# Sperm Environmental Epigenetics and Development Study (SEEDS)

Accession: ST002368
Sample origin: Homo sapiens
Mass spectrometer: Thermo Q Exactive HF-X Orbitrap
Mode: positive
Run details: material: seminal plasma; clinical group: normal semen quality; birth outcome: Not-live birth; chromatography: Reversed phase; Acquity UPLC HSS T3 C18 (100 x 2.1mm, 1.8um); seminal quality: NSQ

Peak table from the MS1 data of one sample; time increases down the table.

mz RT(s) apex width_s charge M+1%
101.096 1125 2.2e7 21 - -
170.978 1125 1.7e7 116 - -
123.983 1125 1.5e7 114 - -
786.602 1125 2.9e6 11 1 41
744.555 1125 2.2e6 5 - -
569.455 1127 3.9e6 8 - -
168.986 1130 5.0e6 33 - -
164.982 1130 1.0e6 14 - -
778.617 1131 4.3e6 6 - -
588.533 1131 3.8e6 6 - -
252.011 1131 6.1e5 25 - -
157.084 1133 2.1e7 6 - -
166.990 1133 2.8e6 11 - -
129.972 1133 6.0e5 108 - -
647.459 1135 1.4e6 6 - -
179.104 1136 6.0e5 16 - -
702.544 1138 6.3e6 6 1 43
168.976 1139 1.2e6 83 - -
168.986 1141 5.5e6 11 - -
167.979 1141 1.3e6 57 - -
107.049 1141 8.4e5 22 - -
319.957 1141 8.1e5 14 - -
143.118 1141 6.2e5 45 - -
164.991 1143 6.8e5 22 - -
147.975 1143 6.5e5 114 - -
663.454 1144 1.7e7 6 1 52
759.638 1146 1.3e7 8 1 49
781.620 1146 3.8e6 8 - -
408.282 1146 1.3e6 6 - -
728.560 1146 9.0e5 10 - -
87.082 1146 7.5e5 24 - -
495.943 1147 5.9e5 38 - -
159.982 1151 2.4e7 81 - -
166.981 1151 2.9e6 51 - -
170.096 1151 6.2e5 25 - -
167.988 1152 1.1e7 6 - -
161.011 1154 6.3e5 86 - -
130.980 1157 1.8e7 143 - -
123.993 1157 1.4e7 33 - -
778.576 1157 7.6e5 8 - -
672.627 1159 3.5e6 10 1 44
166.982 1159 2.1e6 11 - -
164.990 1159 8.1e5 14 - -
785.654 1160 1.9e6 11 1 45
788.618 1162 3.2e6 8 1 53
199.006 1162 6.1e5 35 - -
167.120 1163 8.1e5 38 - -
